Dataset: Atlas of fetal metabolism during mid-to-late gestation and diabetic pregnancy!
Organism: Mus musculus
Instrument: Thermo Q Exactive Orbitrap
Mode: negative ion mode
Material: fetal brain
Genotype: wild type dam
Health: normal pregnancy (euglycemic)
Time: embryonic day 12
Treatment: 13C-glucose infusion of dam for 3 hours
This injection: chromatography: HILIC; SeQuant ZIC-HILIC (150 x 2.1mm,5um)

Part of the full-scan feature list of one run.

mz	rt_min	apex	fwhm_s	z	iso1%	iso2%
180.9794	10.36	3.4e4	29	-	-	-
229.0450	10.36	2.8e4	13	-	-	-
390.9791	10.36	2.8e4	36	-	-	-
96.9463	10.36	2.6e4	16	-	-	-
99.0070	10.36	2.1e4	50	-	-	-
312.0059	10.36	2.0e4	33	-	-	-
184.9681	10.36	1.6e4	30	-	-	-
127.0746	10.36	1.3e4	510	-	-	-
252.9132	10.41	1.8e5	16	-	-	-
169.9834	10.41	1.8e5	16	-	-	-
344.0272	10.41	1.4e5	13	-	-	-
247.0556	10.41	1.2e5	20	-	-	-
182.8963	10.41	5.1e4	94	-	-	-
96.9548	10.41	4.4e4	13	-	-	-
401.0479	10.41	3.3e4	16	-	-	-
330.8901	10.41	3.3e4	13	-	-	-
395.0855	10.41	3.0e4	20	-	-	-
238.8992	10.41	2.3e4	16	-	-	-
96.9625	10.41	2.1e4	16	-	-	-
254.9105	10.41	2.0e4	13	-	-	-
96.9540	10.41	1.8e4	13	-	-	-
142.9942	10.41	1.2e4	30	-	-	-
267.9511	10.46	2.3e5	13	-	-	-
196.9297	10.46	1.2e5	16	-	-	-
308.0462	10.46	7.9e4	20	-	-	-
348.9005	10.46	7.9e4	16	-	-	-
216.9169	10.46	7.5e4	20	-	-	-
282.9516	10.46	7.2e4	16	-	-	-
194.9551	10.46	7.0e4	16	-	-	-
306.9960	10.46	6.7e4	16	-	-	-
176.9248	10.46	6.4e4	13	-	-	-
158.9326	10.46	6.4e4	20	-	-	-
143.9137	10.46	6.0e4	13	-	-	-
254.9022	10.46	5.7e4	20	-	-	-
176.9152	10.46	5.0e4	13	-	-	-
97.9577	10.46	4.7e4	20	-	-	-
232.8817	10.46	4.5e4	13	-	-	-
194.8985	10.46	4.2e4	10	-	-	-
285.9616	10.46	4.1e4	16	-	-	-
304.9802	10.46	3.5e4	13	-	-	-
238.8902	10.46	3.4e4	13	-	-	-
272.9203	10.46	3.3e4	13	-	-	-
152.9158	10.46	3.3e4	20	-	-	-
79.9553	10.46	3.0e4	20	-	-	-
271.9234	10.46	3.0e4	13	-	-	-
136.9382	10.46	2.7e4	13	-	-	-
134.9141	10.46	2.6e4	13	-	-	-
175.9354	10.46	2.4e4	13	-	-	-
136.9508	10.46	2.4e4	13	-	-	-
218.9426	10.46	2.4e4	13	-	-	-
374.8969	10.46	2.1e4	13	-	-	-
296.9198	10.46	1.7e4	13	-	-	-
180.9409	10.46	1.7e4	13	-	-	-
224.9047	10.46	1.5e4	13	-	-	-
185.0550	10.46	1.1e4	49	-	-	-
195.9252	10.52	1.3e5	16	-	-	-
272.9128	10.52	6.6e4	20	-	-	-
352.9564	10.52	6.4e4	13	-	-	-
254.9896	10.52	5.4e4	20	-	-	-
96.9473	10.52	5.3e4	16	-	-	-
275.0159	10.52	4.3e4	23	-	-	-
254.8927	10.52	3.7e4	13	-	-	-
370.9668	10.52	2.8e4	13	-	-	-
602.9048	10.57	4.9e4	20	1	42	-
580.9261	10.57	4.4e4	14	-	-	-
230.9620	10.57	4.3e4	20	-	-	-
553.9183	10.57	2.5e4	13	-	-	-
505.4561	10.57	2.0e4	17	-	-	-
232.9781	10.57	1.5e4	13	-	-	-
281.0360	10.57	1.2e4	14	-	-	-
290.9923	10.63	1.4e5	13	-	-	-
507.9368	10.63	1.3e5	23	-	-	-
493.9427	10.63	1.1e5	17	2	54	-
509.9437	10.63	1.0e5	23	1	38	18
252.9586	10.63	8.0e4	23	-	-	-
253.4656	10.63	7.6e4	23	-	-	-
182.9540	10.63	7.5e4	140	-	-	-
508.9405	10.63	7.3e4	27	-	-	-
254.4687	10.63	6.7e4	23	2	53	-
240.9754	10.63	6.5e4	17	2	25	-
520.9036	10.63	5.7e4	27	-	-	-
111.0182	10.63	5.6e4	40	-	-	-
253.9672	10.63	5.1e4	23	-	-	-
182.8978	10.63	5.1e4	30	-	-	-
265.4658	10.63	5.0e4	23	-	-	-
291.9956	10.63	4.6e4	13	-	-	-
542.9255	10.63	4.5e4	17	1	44	-
602.8986	10.63	4.1e4	27	1	50	-
323.0266	10.63	3.8e4	23	-	-	-
273.4632	10.63	3.7e4	23	-	-	-
158.9232	10.63	3.5e4	33	-	-	-
344.9750	10.63	3.0e4	13	-	-	-
445.0244	10.63	2.9e4	23	-	-	-
408.0093	10.63	2.9e4	23	-	-	-
447.0313	10.63	2.7e4	20	-	-	-
560.9347	10.63	2.6e4	20	-	-	-
624.8857	10.63	2.6e4	27	-	-	-
406.0023	10.63	2.6e4	20	-	-	-
542.8858	10.63	2.3e4	27	-	-	-
292.9990	10.63	2.2e4	13	-	-	-
